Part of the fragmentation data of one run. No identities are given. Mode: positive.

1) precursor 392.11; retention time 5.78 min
• 148.99;999
• 166.82;713
• 180.71;109
• 260.49;318
• 274.19;74
• 278.72;988
• 279.83;442
• 317.62;85
• 348.26;363
• 376.72;235

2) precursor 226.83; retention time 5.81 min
• 114.02;147
• 144.87;172
• 148.68;37
• 152.88;108
• 170.66;65
• 180.73;275
• 195.83;32
• 207.50;84
• 208.72;999
• 227.01;24

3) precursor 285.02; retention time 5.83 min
• 247.12;440
• 256.44;999
• 270.15;183
• 284.65;608

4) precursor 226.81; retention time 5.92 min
• 120.98;219
• 152.70;234
• 160.63;140
• 179.90;151
• 180.92;132
• 182.71;960
• 194.69;129
• 197.02;176
• 208.70;999
• 209.38;375

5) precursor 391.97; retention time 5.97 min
• 112.76;66
• 149.02;999
• 150.10;71
• 166.65;362
• 167.69;74
• 259.88;110
• 260.76;130
• 278.66;757
• 279.66;170
• 363.36;73

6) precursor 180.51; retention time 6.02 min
• 104.91;246
• 134.69;129
• 147.20;85
• 147.81;96
• 149.28;189
• 154.53;56
• 161.53;60
• 162.69;999
• 164.53;75
• 165.63;466

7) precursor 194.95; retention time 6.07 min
• 72.94;50
• 98.77;31
• 134.49;89
• 152.02;70
• 161.68;771
• 162.75;252
• 176.90;66
• 179.59;999
• 180.49;396
• 194.97;132

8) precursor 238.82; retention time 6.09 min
• 122.84;50
• 128.66;254
• 157.99;263
• 162.85;999
• 177.05;270
• 192.51;70
• 205.63;283
• 206.82;231
• 211.36;55
• 220.85;344

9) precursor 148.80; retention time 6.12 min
• 68.69;54
• 84.73;55
• 115.23;67
• 116.55;558
• 120.39;69
• 129.83;104
• 133.45;59
• 134.51;999

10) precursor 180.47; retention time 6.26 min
• 105.04;85
• 105.79;117
• 122.90;166
• 147.50;125
• 148.74;233
• 149.65;237
• 151.07;261
• 162.82;999
• 165.29;396
• 178.74;102

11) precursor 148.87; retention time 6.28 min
• 45.70;107
• 59.79;137
• 78.90;120
• 104.96;95
• 116.63;999
• 126.22;151
• 130.05;351
• 130.95;165
• 134.74;529
• 138.82;89

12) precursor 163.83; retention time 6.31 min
• 89.70;247
• 116.80;265
• 117.66;116
• 118.66;124
• 119.62;299
• 131.12;287
• 131.74;384
• 133.60;641
• 148.03;179
• 149.46;999

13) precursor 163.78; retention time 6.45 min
• 104.71;212
• 106.64;111
• 117.87;100
• 118.79;131
• 119.64;188
• 131.69;842
• 133.59;598
• 134.82;257
• 148.53;275
• 149.59;999

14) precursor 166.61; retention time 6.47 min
• 104.93;414
• 106.43;133
• 119.89;161
• 120.94;201
• 122.73;46
• 134.84;674
• 148.89;999
• 151.50;82
• 152.50;666
• 166.33;204

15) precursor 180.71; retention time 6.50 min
• 76.89;172
• 121.67;96
• 136.62;159
• 149.38;429
• 152.73;135
• 162.82;999
• 164.03;75
• 165.93;303
• 166.63;294
• 180.84;138

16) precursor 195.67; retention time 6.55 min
• 118.72;40
• 162.82;231
• 163.73;999
• 166.76;45
• 176.54;39
• 179.15;55
• 180.28;157
• 181.42;737
• 185.74;46
• 195.56;94

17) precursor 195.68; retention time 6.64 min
• 88.76;25
• 102.71;17
• 132.83;38
• 162.99;313
• 163.72;983
• 176.94;39
• 178.97;70
• 180.42;112
• 181.43;999
• 183.62;21

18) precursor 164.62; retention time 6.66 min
• 117.54;203
• 119.71;171
• 131.58;401
• 132.80;323
• 133.64;436
• 137.56;105
• 148.14;94
• 149.56;999
• 150.57;101
• 164.74;112

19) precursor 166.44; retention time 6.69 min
• 104.86;284
• 107.14;111
• 120.28;580
• 121.78;111
• 130.66;120
• 134.63;888
• 138.63;143
• 148.24;162
• 148.90;601
• 152.76;999

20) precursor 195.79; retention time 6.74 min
• 88.27;15
• 132.62;24
• 162.79;150
• 163.68;999
• 179.34;34
• 180.31;74
• 181.37;517
• 184.05;19
• 195.83;20

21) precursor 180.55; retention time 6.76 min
• 96.76;62
• 104.88;422
• 105.69;175
• 111.05;155
• 122.78;817
• 147.47;65
• 148.40;247
• 149.66;280
• 162.88;999
• 178.81;202

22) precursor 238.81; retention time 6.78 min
• 116.67;342
• 162.81;709
• 194.55;619
• 205.40;701
• 213.60;267
• 220.96;455
• 221.92;456
• 223.51;249
• 236.28;999
• 239.05;322

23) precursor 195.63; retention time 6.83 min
• 88.87;51
• 108.82;59
• 139.24;34
• 162.68;439
• 163.66;999
• 166.67;71
• 177.72;65
• 180.57;190
• 181.52;590
• 185.76;35

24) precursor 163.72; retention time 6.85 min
• 56.64;225
• 88.76;154
• 102.65;272
• 106.73;455
• 112.58;202
• 119.32;555
• 131.54;707
• 133.77;764
• 144.90;971
• 149.69;999

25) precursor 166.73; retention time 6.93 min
• 92.72;230
• 104.73;647
• 119.84;244
• 120.77;130
• 133.63;140
• 134.73;556
• 139.01;537
• 148.67;999
• 151.89;408
• 152.55;632

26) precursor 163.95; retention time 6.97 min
• 72.80;202
• 90.94;175
• 95.11;225
• 106.82;253
• 116.91;153
• 117.86;202
• 131.61;855
• 133.58;663
• 144.83;186
• 149.68;999

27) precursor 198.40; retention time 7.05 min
• 136.51;154
• 161.43;261
• 162.73;317
• 164.82;349
• 165.54;999
• 166.69;197
• 170.62;210
• 172.76;206
• 179.67;505
• 180.64;233

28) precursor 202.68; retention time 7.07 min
• 85.56;164
• 140.68;118
• 156.73;267
• 170.41;112
• 174.82;148
• 176.46;70
• 183.85;154
• 184.62;999
• 189.66;158
• 192.57;183

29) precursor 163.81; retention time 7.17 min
• 100.64;62
• 106.79;383
• 130.80;93
• 131.76;339
• 133.74;265
• 135.18;144
• 145.09;64
• 146.36;73
• 148.50;88
• 149.43;999

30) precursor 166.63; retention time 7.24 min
• 92.86;85
• 104.99;491
• 109.07;210
• 119.82;284
• 134.68;520
• 135.88;158
• 138.82;251
• 148.61;230
• 152.48;999
• 166.69;106

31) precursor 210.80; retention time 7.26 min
• 46.69;255
• 108.77;112
• 136.85;335
• 148.79;999
• 150.96;265
• 164.99;220
• 166.72;114
• 174.90;154
• 177.86;254
• 192.87;495

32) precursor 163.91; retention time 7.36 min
• 100.64;71
• 106.71;263
• 116.59;89
• 117.64;90
• 118.63;154
• 131.59;303
• 133.65;999
• 146.86;74
• 148.84;174
• 149.65;821

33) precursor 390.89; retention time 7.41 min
• 112.60;91
• 148.93;999
• 166.74;418
• 260.48;74
• 277.97;52
• 278.67;939
• 297.78;35
• 300.88;43
• 333.52;55
• 371.76;33

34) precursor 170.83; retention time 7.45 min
• 98.77;151
• 124.73;121
• 128.86;189
• 134.63;167
• 138.94;336
• 142.91;118
• 152.29;999
• 153.04;149
• 155.95;305
• 156.64;211

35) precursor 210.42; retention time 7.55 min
• 96.69;200
• 104.40;139
• 148.90;78
• 163.33;77
• 177.64;999
• 182.30;156
• 192.04;142
• 192.73;447
• 195.19;657
• 196.91;86

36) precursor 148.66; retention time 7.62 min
• 55.78;153
• 70.87;87
• 82.97;103
• 99.24;63
• 115.80;198
• 116.58;999
• 120.75;91
• 129.26;49
• 130.82;57
• 134.48;600

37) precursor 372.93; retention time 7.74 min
• 142.34;65
• 146.85;99
• 235.66;63
• 241.83;167
• 263.98;66
• 285.40;104
• 350.36;38
• 354.81;151
• 356.06;999
• 356.83;393

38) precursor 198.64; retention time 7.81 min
• 81.07;177
• 105.87;112
• 110.91;128
• 151.00;179
• 165.96;170
• 166.61;999
• 179.73;326
• 180.94;565
• 184.47;453
• 198.28;156

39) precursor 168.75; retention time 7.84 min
• 58.91;82
• 80.93;84
• 92.62;70
• 107.09;129
• 124.43;63
• 132.77;195
• 136.72;111
• 150.74;999
• 152.82;119
• 169.02;164

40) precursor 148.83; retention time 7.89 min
• 101.78;104
• 104.81;121
• 115.66;57
• 116.57;999
• 121.30;38
• 130.85;200
• 131.81;31
• 134.37;555

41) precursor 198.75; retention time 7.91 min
• 110.88;286
• 121.13;223
• 123.70;112
• 153.45;621
• 166.58;885
• 170.59;110
• 176.43;214
• 179.64;282
• 180.90;503
• 184.51;999

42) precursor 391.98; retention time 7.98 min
• 112.65;42
• 149.00;999
• 149.97;32
• 165.96;31
• 166.80;471
• 167.85;32
• 260.53;143
• 261.64;35
• 278.72;651
• 279.78;84

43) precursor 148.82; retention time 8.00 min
• 80.53;30
• 89.52;59
• 102.13;37
• 104.97;39
• 116.62;999
• 118.78;57
• 129.88;14
• 130.61;94
• 134.55;366

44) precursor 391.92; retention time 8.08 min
• 112.55;60
• 149.00;999
• 166.76;462
• 167.81;90
• 259.90;94
• 260.66;68
• 278.74;988
• 279.74;68
• 327.80;46
• 362.73;62

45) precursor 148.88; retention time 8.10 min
• 72.89;67
• 101.48;97
• 105.01;88
• 115.63;105
• 116.62;999
• 120.71;210
• 122.43;120
• 130.05;50
• 134.58;575
• 148.66;70

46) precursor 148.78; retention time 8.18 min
• 116.66;999
• 119.60;408
• 120.79;40
• 130.61;504
• 132.79;51
• 134.50;396
• 137.52;96
• 148.47;118

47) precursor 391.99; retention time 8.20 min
• 112.53;53
• 149.00;999
• 149.98;109
• 166.71;394
• 167.74;18
• 259.63;97
• 260.46;123
• 278.65;653
• 279.57;117
• 318.55;24

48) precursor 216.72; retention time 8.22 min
• 68.67;162
• 112.96;119
• 127.83;43
• 146.80;73
• 155.34;79
• 180.71;214
• 198.72;999
• 202.30;36
• 203.51;20
• 214.55;91

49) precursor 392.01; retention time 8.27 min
• 148.97;999
• 149.99;114
• 166.71;570
• 167.62;38
• 258.98;22
• 260.38;185
• 278.75;657
• 279.67;44
• 358.36;25
• 373.81;32

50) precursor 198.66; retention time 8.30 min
• 109.92;219
• 110.75;366
• 143.42;300
• 148.86;156
• 150.22;130
• 162.92;215
• 166.66;651
• 169.61;175
• 180.84;675
• 184.30;999

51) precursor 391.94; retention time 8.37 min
• 149.00;999
• 149.97;46
• 166.79;445
• 180.59;61
• 259.92;90
• 260.59;89
• 261.59;53
• 278.07;73
• 278.77;722
• 279.86;49

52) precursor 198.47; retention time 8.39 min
• 84.54;236
• 127.17;386
• 131.71;330
• 136.84;376
• 162.85;822
• 163.54;270
• 165.87;907
• 166.59;738
• 180.71;999
• 183.42;756

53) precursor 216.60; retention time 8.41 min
• 112.97;464
• 126.96;404
• 159.62;320
• 180.37;97
• 183.66;247
• 185.85;95
• 186.67;849
• 198.23;739
• 199.03;411
• 203.59;999

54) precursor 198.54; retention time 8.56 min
• 108.89;182
• 121.14;141
• 139.82;84
• 162.61;262
• 165.43;73
• 166.74;576
• 170.19;67
• 172.39;496
• 180.29;999
• 198.17;173

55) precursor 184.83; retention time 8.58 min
• 53.07;259
• 70.87;93
• 81.10;90
• 82.47;98
• 116.80;150
• 152.76;284
• 165.28;316
• 166.86;999
• 170.53;194
• 185.01;122

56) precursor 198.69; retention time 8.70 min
• 120.76;162
• 134.89;99
• 162.62;173
• 166.64;999
• 170.88;86
• 179.46;229
• 180.65;502
• 181.27;100
• 183.17;90
• 184.65;212

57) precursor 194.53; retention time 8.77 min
• 78.80;63
• 121.75;77
• 137.57;48
• 148.38;112
• 159.11;78
• 161.78;994
• 166.07;57
• 176.49;45
• 179.55;999
• 194.60;209

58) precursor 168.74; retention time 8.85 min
• 98.70;156
• 110.98;165
• 118.77;93
• 131.80;90
• 132.89;162
• 135.66;83
• 136.69;84
• 149.54;87
• 150.78;999
• 154.56;276

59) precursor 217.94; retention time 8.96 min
• 111.16;668
• 113.10;255
• 146.77;373
• 173.28;271
• 175.66;118
• 182.71;345
• 188.30;535
• 198.77;158
• 200.32;999
• 214.66;174

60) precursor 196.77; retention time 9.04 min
• 104.78;31
• 160.77;26
• 163.68;999
• 164.79;178
• 177.91;33
• 178.79;90
• 180.10;68
• 181.41;424
• 182.49;118
• 194.80;22

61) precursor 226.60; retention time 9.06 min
• 86.89;226
• 94.87;178
• 110.84;142
• 140.95;215
• 147.82;89
• 163.43;109
• 170.00;149
• 180.79;670
• 193.98;83
• 208.84;999

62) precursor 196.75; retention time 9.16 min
• 94.83;73
• 147.78;48
• 160.94;62
• 163.68;999
• 164.72;182
• 177.77;43
• 178.75;99
• 180.71;78
• 181.41;457
• 182.64;141

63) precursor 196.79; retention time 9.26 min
• 122.58;48
• 160.87;95
• 162.82;126
• 163.58;999
• 164.75;872
• 178.70;538
• 180.82;523
• 181.58;803
• 182.58;247
• 184.48;52

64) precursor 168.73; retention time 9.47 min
• 84.49;42
• 106.83;95
• 112.88;162
• 132.90;264
• 136.82;458
• 137.90;81
• 149.05;105
• 150.72;999
• 154.53;310
• 168.69;67

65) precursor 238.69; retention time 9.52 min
• 79.12;126
• 116.53;78
• 147.30;73
• 162.84;999
• 188.89;60
• 192.51;232
• 197.82;65
• 206.81;39
• 210.66;91
• 220.88;199

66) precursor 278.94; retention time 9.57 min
• 148.99;426
• 166.79;398
• 180.42;151
• 204.65;999
• 216.96;148
• 230.27;610
• 236.31;147
• 248.89;157
• 249.67;177
• 261.16;122

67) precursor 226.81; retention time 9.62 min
• 95.05;131
• 114.32;396
• 164.58;338
• 180.76;999
• 190.96;664
• 193.86;43
• 196.68;114
• 208.70;915

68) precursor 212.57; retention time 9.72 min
• 92.80;292
• 110.40;317
• 111.76;725
• 176.97;358
• 179.96;309
• 180.77;112
• 194.71;999

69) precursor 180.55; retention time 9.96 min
• 104.91;82
• 122.92;146
• 138.95;50
• 148.68;260
• 162.66;999
• 163.41;91
• 165.64;213
• 166.52;138
• 178.82;155
• 180.60;70

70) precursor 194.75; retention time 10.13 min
• 120.98;137
• 131.56;377
• 132.55;229
• 150.88;341
• 158.02;183
• 161.55;928
• 162.79;999
• 176.83;189
• 179.62;999
• 194.81;148

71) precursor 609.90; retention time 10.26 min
• 268.51;63
• 282.92;172
• 283.65;197
• 284.69;396
• 297.62;71
• 312.72;184
• 354.79;999
• 372.22;101
• 548.81;132
• 598.82;108

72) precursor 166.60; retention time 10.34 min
• 94.74;66
• 104.34;41
• 119.88;265
• 133.70;82
• 134.73;557
• 147.66;61
• 148.70;160
• 150.64;45
• 151.34;26
• 152.57;999

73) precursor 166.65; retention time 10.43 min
• 104.75;87
• 106.95;64
• 119.82;106
• 120.97;127
• 134.75;999
• 138.65;51
• 148.72;636
• 152.55;671
• 162.85;91
• 166.93;58

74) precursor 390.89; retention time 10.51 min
• 112.51;17
• 148.97;999
• 166.71;426
• 259.54;26
• 260.45;145
• 278.11;18
• 278.73;540

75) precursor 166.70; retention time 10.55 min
• 104.82;123
• 119.93;142
• 120.56;43
• 122.76;102
• 134.60;999
• 148.17;174
• 148.86;983
• 151.42;62
• 152.64;740
• 154.64;74

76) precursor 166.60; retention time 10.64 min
• 104.80;83
• 106.59;73
• 119.84;201
• 134.06;83
• 134.74;444
• 148.79;899
• 150.02;45
• 151.71;90
• 152.56;999
• 166.67;76

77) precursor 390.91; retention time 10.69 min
• 112.57;24
• 148.98;999
• 163.16;16
• 165.10;23
• 166.70;465
• 251.10;15
• 259.11;29
• 260.41;141
• 277.88;25
• 278.73;650

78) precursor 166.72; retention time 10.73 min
• 92.72;93
• 104.78;196
• 119.95;215
• 120.87;63
• 130.83;73
• 134.63;700
• 148.95;999
• 150.97;53
• 152.48;956
• 166.54;60

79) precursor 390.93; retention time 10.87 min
• 112.64;43
• 148.39;14
• 149.00;999
• 162.96;23
• 166.71;463
• 180.74;22
• 259.82;37
• 260.46;132
• 278.69;677

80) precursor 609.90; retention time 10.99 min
• 238.51;85
• 266.98;136
• 268.83;176
• 284.71;373
• 298.69;119
• 354.90;999
• 370.87;103
• 372.62;97
• 414.97;89
• 576.88;63

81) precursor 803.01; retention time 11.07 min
• 413.05;999
• 480.24;280
• 509.96;164
• 625.14;139
• 714.46;55
• 741.77;30
• 795.26;548

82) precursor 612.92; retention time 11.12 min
• 281.22;126
• 284.88;272
• 286.62;336
• 298.79;347
• 300.14;354
• 354.81;679
• 355.83;481
• 356.89;999
• 357.92;140
• 386.52;148

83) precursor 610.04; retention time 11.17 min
• 238.72;25
• 266.64;58
• 268.87;38
• 284.58;204
• 298.51;163
• 354.82;999
• 370.75;70
• 386.59;39
• 512.82;23
• 576.63;27

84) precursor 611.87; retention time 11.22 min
• 266.89;63
• 282.04;55
• 284.77;94
• 285.75;131
• 298.47;125
• 299.77;175
• 354.87;641
• 355.85;999
• 356.74;236
• 371.69;80

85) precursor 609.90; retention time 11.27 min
• 234.17;43
• 238.52;74
• 284.64;284
• 298.57;167
• 312.35;34
• 354.81;999
• 373.03;39
• 488.97;58
• 576.85;52
• 590.98;70

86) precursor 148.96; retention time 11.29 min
• 58.90;142
• 84.62;29
• 114.92;69
• 116.52;999
• 120.93;25
• 129.61;34
• 130.82;114
• 134.53;580
• 146.96;112

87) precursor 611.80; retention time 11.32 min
• 239.51;77
• 284.70;215
• 285.60;132
• 298.34;89
• 299.56;119
• 354.84;632
• 355.86;999
• 370.99;107
• 373.72;65
• 577.81;75

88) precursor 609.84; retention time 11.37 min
• 238.42;93
• 268.83;50
• 282.54;48
• 284.49;192
• 298.68;196
• 354.82;999
• 386.77;81
• 495.14;49
• 564.27;47
• 576.89;81

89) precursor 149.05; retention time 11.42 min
• 58.69;92
• 104.92;110
• 116.60;999
• 120.67;161
• 130.04;52
• 134.43;468
• 148.93;273

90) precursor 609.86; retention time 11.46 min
• 238.66;54
• 268.65;65
• 284.71;572
• 297.48;45
• 298.64;171
• 354.84;999
• 380.96;98
• 386.12;46
• 414.81;52
• 439.57;53

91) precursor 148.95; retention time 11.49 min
• 90.29;51
• 106.99;92
• 115.00;37
• 116.62;999
• 120.86;50
• 130.05;41
• 132.32;77
• 133.26;37
• 134.47;407
• 148.91;99

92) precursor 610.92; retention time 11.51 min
• 238.55;38
• 284.71;228
• 285.72;89
• 298.57;116
• 299.68;52
• 354.85;999
• 355.85;272
• 370.81;61
• 372.60;50
• 386.40;45

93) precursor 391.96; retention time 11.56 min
• 111.84;25
• 148.97;999
• 149.80;45
• 166.72;576
• 167.66;17
• 180.78;15
• 259.29;38
• 260.40;191
• 278.72;861
• 279.73;24

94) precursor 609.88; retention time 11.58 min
• 238.34;70
• 267.09;113
• 268.86;100
• 282.90;105
• 284.51;256
• 298.55;140
• 354.77;999
• 386.18;197
• 446.53;77
• 488.80;128

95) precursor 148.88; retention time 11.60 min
• 91.64;164
• 101.83;187
• 116.66;999
• 129.77;250
• 131.00;268
• 134.57;378
• 148.91;193

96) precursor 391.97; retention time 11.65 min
• 112.68;39
• 148.98;975
• 149.83;67
• 166.71;573
• 167.83;27
• 180.45;35
• 259.71;57
• 260.48;182
• 278.69;999
• 279.75;51

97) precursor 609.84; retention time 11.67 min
• 266.91;127
• 269.03;130
• 284.80;489
• 298.39;64
• 344.17;45
• 354.83;999
• 370.91;35
• 386.36;59
• 537.96;62
• 548.02;118

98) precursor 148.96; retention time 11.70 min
• 73.29;84
• 104.70;131
• 105.69;120
• 107.69;55
• 116.69;999
• 122.11;42
• 130.14;110
• 130.95;25
• 134.55;376
• 149.01;67

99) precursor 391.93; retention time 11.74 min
• 112.36;20
• 148.94;999
• 150.06;27
• 163.03;25
• 166.71;502
• 167.85;21
• 259.61;64
• 260.57;177
• 278.72;726
• 279.69;24

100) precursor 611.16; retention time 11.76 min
• 268.90;74
• 281.16;67
• 284.77;205
• 285.71;77
• 354.85;261
• 355.75;999
• 371.74;114
• 386.56;117
• 490.08;95
• 516.62;96

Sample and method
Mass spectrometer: LCQ Advantage
Preparation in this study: Culture extracts fractionated into seven fractions (A-G), each run in triplicate; LC-MS/MS on an LCQ Advantage ion trap.
Treatment: untreated
Run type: medium control
Study: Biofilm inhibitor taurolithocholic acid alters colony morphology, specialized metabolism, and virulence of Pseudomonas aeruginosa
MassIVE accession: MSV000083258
